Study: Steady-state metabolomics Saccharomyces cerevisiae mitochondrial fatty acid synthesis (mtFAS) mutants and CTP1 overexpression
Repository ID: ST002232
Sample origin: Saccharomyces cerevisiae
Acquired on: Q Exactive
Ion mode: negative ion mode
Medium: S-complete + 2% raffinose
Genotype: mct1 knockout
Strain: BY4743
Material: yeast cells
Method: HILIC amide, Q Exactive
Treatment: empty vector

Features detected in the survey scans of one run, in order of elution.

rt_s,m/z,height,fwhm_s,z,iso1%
237,186.042,2.7e6,5,-,-
237,94.041,2.7e6,6,-,-
237,198.042,2.6e6,2,-,-
237,97.005,2.5e6,4,-,-
237,235.074,2.2e6,4,-,-
237,165.042,2.1e6,6,-,-
237,171.031,2.0e6,6,-,-
237,156.032,1.6e6,6,-,-
237,202.062,1.5e6,18,-,-
237,215.058,1.4e6,8,-,-
237,221.058,1.4e6,4,-,-
237,163.026,1.3e6,9,-,-
237,137.044,2.3e6,7,-,-
237,279.111,1.9e6,5,-,-
237,280.095,1.3e6,6,-,-
237,243.089,3.1e6,3,-,-
237,94.925,1.8e6,3,-,-
237,134.047,1.5e6,6,-,-
238,192.034,8.9e6,1,1,9
238,135.895,4.9e6,2,-,-
238,114.056,3.7e6,1,-,-
238,135.971,3.0e6,2,-,-
238,92.928,2.7e6,2,-,-
238,263.044,2.0e6,1,-,-
238,137.892,1.6e6,1,-,-
238,82.030,3.9e6,1,-,-
238,121.028,3.5e6,3,-,-
238,144.044,2.9e6,3,-,-
238,141.021,2.7e6,3,-,-
238,197.047,1.4e6,6,-,-
239,82.041,6.4e6,5,-,-
239,82.030,4.9e6,3,-,-
239,151.063,2.1e6,6,-,-
239,106.046,2.1e6,2,-,-
239,91.034,1.8e6,15,-,-
239,122.056,1.7e6,3,-,-
239,103.031,1.6e6,2,-,-
239,121.056,1.4e6,3,-,-
239,192.034,1.0e7,1,-,-
239,114.056,5.4e6,1,-,-
239,135.971,3.8e6,2,-,-
241,168.067,5.8e6,2,-,-
241,150.056,4.8e6,3,-,-
241,92.928,3.4e6,5,-,-
241,108.902,1.8e6,5,-,-
241,137.044,1.6e6,2,-,-
241,82.041,4.4e6,2,-,-
242,82.030,4.4e6,3,-,-
243,255.089,3.2e6,16,-,-
243,82.041,5.0e6,1,-,-
243,153.869,3.1e6,4,-,-
243,155.866,1.9e6,5,-,-
243,282.099,1.7e6,8,-,-
244,135.895,5.0e6,2,-,-
244,132.900,2.4e6,2,-,-
244,188.047,1.9e6,3,-,-
244,137.892,1.7e6,2,-,-
244,132.868,1.6e6,1,-,-
244,134.047,1.4e6,3,-,-
244,229.073,1.5e6,25,-,-
245,97.005,1.7e6,4,-,-
245,106.046,1.6e6,4,-,-
245,144.044,2.7e6,4,-,-
246,168.067,3.9e6,2,-,-
247,82.041,5.3e6,6,-,-
247,81.046,2.8e6,17,-,-
247,106.036,2.3e6,1,-,-
247,86.025,1.3e6,7,-,-
250,136.892,9.9e6,3,-,-
250,151.063,2.3e6,14,-,-
250,226.085,1.9e6,3,-,-
250,174.840,1.5e6,2,-,-
250,106.046,1.8e6,4,-,-
250,118.005,1.8e6,8,-,-
251,121.028,3.4e6,3,-,-
251,140.002,1.8e6,5,-,-
251,145.016,1.5e6,3,-,-
251,226.093,1.4e6,11,-,-
252,135.895,7.0e6,1,-,-
252,150.056,5.9e6,1,-,-
252,168.067,5.8e6,2,-,-
252,132.901,3.3e6,4,-,-
252,132.868,1.9e6,4,-,-
252,82.041,4.6e6,1,-,-
252,106.038,2.4e6,2,-,-
253,82.041,3.8e6,1,-,-
253,140.002,1.5e6,4,-,-
254,82.030,3.7e6,1,-,-
255,134.056,1.5e6,3,-,-
255,151.063,1.8e6,3,-,-
255,558.314,3.5e6,3,-,-
256,135.895,5.0e6,1,1,14
256,153.869,4.7e6,1,-,-
256,150.056,2.7e6,1,-,-
256,135.971,2.0e6,1,-,-
256,132.868,1.7e6,3,-,-
257,145.016,1.5e6,2,-,-
257,108.902,2.4e6,6,-,-
257,106.046,1.4e6,2,-,-
258,82.030,3.8e6,1,-,-
